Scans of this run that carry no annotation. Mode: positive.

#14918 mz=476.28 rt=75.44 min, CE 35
peaks:
  243.24: 1.0
  261.27: 2.3
  304.25: 1.4
  317.37: 1.3
  335.37: 44.7
  415.23: 9.1
  433.34: 1.0
  458.34: 100.0

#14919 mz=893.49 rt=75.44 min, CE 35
peaks:
  565.89: 85.1
  582.41: 17.9
  631.38: 34.6
  637.65: 100.0
  726.22: 42.2
  771.17: 62.2
  791.95: 40.1
  851.49: 34.4
  858.49: 72.7

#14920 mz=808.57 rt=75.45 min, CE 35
peaks:
  339.94: 1.1
  632.35: 2.5
  650.48: 49.0
  690.44: 54.4
  691.24: 2.8
  692.71: 2.2
  754.41: 5.4
  772.55: 66.0
  790.60: 100.0

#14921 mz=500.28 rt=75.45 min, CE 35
peaks:
  202.16: 2.8
  267.38: 3.4
  268.21: 3.7
  285.32: 1.8
  329.46: 3.5
  359.53: 16.7
  360.42: 39.5
  440.33: 2.2
  482.26: 24.7
  483.27: 100.0

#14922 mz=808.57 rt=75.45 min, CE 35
peaks:
  650.50: 76.7
  651.53: 66.8
  690.61: 76.1
  691.44: 25.5
  754.66: 13.3
  755.66: 19.6
  772.55: 97.6
  773.60: 49.4
  790.45: 100.0
  791.52: 90.8

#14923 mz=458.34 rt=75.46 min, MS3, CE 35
peaks:
  134.89: 2.2
  189.40: 2.7
  243.18: 10.6
  261.24: 32.3
  304.25: 10.0
  334.98: 2.4
  415.28: 100.0
  429.55: 4.0
  440.40: 8.6
  441.52: 2.4

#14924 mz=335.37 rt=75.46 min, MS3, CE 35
peaks:
  133.02: 26.3
  135.08: 41.6
  159.05: 35.6
  161.14: 41.1
  173.24: 22.8
  185.12: 24.2
  187.02: 56.6
  261.34: 50.9
  299.38: 38.9
  317.28: 100.0

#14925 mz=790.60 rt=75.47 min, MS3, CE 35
peaks:
  650.69: 1.9
  690.81: 3.3
  754.49: 10.5
  772.55: 100.0
  778.85: 9.8

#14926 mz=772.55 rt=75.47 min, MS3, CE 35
peaks:
  283.19: 100.0

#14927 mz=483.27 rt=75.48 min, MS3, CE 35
peaks:
  267.23: 32.6
  268.33: 99.8
  285.17: 25.0
  286.24: 100.0
  329.22: 45.9
  358.45: 25.9
  369.89: 17.4
  372.21: 40.1
  385.77: 17.7
  440.30: 82.2

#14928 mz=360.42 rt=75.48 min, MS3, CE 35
peaks:
  107.86: 42.5
  140.81: 45.1
  156.99: 65.4
  160.17: 46.5
  162.44: 77.1
  172.12: 100.0
  173.09: 99.4
  186.15: 91.0
  202.19: 71.3
  286.09: 74.3

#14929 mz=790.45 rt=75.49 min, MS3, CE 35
peaks:
  709.40: 81.7
  754.98: 52.9
  772.89: 100.0

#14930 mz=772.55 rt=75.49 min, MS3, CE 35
peaks:
  344.41: 54.9
  459.12: 88.9
  509.61: 33.1
  594.70: 100.0
  619.22: 41.5

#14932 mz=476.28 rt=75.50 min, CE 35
peaks:
  163.17: 1.4
  225.06: 1.9
  243.28: 2.5
  261.42: 1.5
  304.41: 4.5
  335.38: 38.1
  415.24: 5.6
  440.41: 1.7
  458.21: 100.0

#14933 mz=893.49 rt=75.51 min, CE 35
peaks:
  455.36: 28.2
  674.51: 100.0
  726.36: 32.9

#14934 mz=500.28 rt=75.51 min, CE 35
peaks:
  185.25: 2.1
  257.31: 1.3
  268.18: 3.3
  285.27: 2.2
  286.35: 3.0
  359.52: 17.2
  360.40: 43.5
  440.19: 4.3
  482.50: 31.3
  483.36: 100.0

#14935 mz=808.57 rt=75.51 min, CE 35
peaks:
  301.50: 9.6
  585.51: 1.3
  646.54: 2.1
  650.46: 52.0
  690.55: 47.4
  754.63: 10.8
  772.46: 58.8
  790.57: 100.0

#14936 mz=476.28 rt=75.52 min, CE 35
peaks:
  244.34: 3.8
  261.56: 2.5
  305.38: 1.8
  320.89: 1.7
  335.48: 14.5
  336.33: 47.3
  415.16: 1.7
  416.22: 7.8
  458.54: 29.8
  459.36: 100.0

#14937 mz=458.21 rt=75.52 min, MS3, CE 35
peaks:
  173.09: 2.7
  243.25: 18.7
  261.29: 40.6
  287.43: 2.7
  304.43: 19.7
  335.45: 7.6
  345.38: 6.5
  406.12: 2.8
  415.26: 100.0
  429.13: 4.1

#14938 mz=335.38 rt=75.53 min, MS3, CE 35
peaks:
  135.06: 30.2
  149.22: 29.4
  159.24: 25.2
  160.94: 27.2
  187.06: 35.4
  201.04: 38.7
  243.29: 100.0
  261.20: 48.9
  299.24: 33.0
  317.43: 72.7

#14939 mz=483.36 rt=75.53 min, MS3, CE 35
peaks:
  154.79: 31.7
  186.12: 27.6
  229.16: 16.6
  267.22: 16.7
  268.20: 48.9
  285.38: 34.5
  286.37: 66.4
  304.39: 15.2
  329.44: 49.1
  440.47: 100.0

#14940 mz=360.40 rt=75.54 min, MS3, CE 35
peaks:
  171.25: 43.9
  179.24: 59.8
  183.81: 52.7
  186.30: 100.0
  202.26: 72.0
  206.20: 72.9
  216.99: 75.6
  227.12: 47.2
  268.09: 66.5
  286.61: 79.1

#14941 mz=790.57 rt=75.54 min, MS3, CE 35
peaks:
  492.17: 22.7
  690.48: 13.9
  710.99: 33.7
  717.70: 10.2
  754.79: 4.9
  772.61: 100.0
  777.51: 4.2

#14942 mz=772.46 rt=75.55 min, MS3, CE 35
peaks:
  281.82: 71.3
  754.73: 100.0

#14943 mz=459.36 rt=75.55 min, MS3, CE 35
peaks:
  155.09: 14.7
  244.29: 21.6
  261.49: 6.1
  262.31: 52.9
  294.19: 5.8
  305.43: 5.6
  415.19: 11.7
  416.18: 100.0
  430.37: 7.7
  441.14: 6.8

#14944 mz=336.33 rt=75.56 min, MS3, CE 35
peaks:
  97.08: 39.6
  105.04: 44.6
  110.16: 32.0
  125.09: 30.4
  133.04: 100.0
  162.17: 43.3
  171.16: 43.5
  192.30: 33.5
  244.41: 72.1
  318.39: 88.3

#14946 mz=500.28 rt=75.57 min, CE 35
peaks:
  267.12: 2.9
  268.11: 1.4
  285.49: 2.4
  286.28: 4.3
  359.31: 10.9
  360.27: 27.7
  439.84: 3.7
  440.62: 3.1
  482.28: 30.7
  483.29: 100.0

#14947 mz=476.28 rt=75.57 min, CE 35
peaks:
  261.16: 3.5
  262.35: 1.4
  335.26: 36.3
  336.33: 42.6
  415.28: 6.9
  416.21: 7.6
  433.22: 1.3
  434.12: 1.9
  458.22: 60.2
  459.32: 100.0

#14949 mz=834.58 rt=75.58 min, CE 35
peaks:
  447.64: 2.7
  458.48: 7.7
  552.21: 6.2
  676.48: 30.3
  716.45: 39.4
  775.06: 2.2
  780.40: 11.6
  798.62: 47.5
  800.30: 3.0
  816.46: 100.0

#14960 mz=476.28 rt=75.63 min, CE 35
peaks:
  261.57: 1.9
  335.24: 11.3
  336.29: 40.9
  341.91: 1.1
  415.43: 3.1
  416.19: 8.1
  423.65: 1.0
  459.18: 100.0

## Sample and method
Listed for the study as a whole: food metagenome, blank sample
MS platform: LTQ-FT (Thermo Fisher Scientific)
Sample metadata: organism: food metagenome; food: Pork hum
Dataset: Untargeted metabolome analysis of foods using LC-MS (1)
Repository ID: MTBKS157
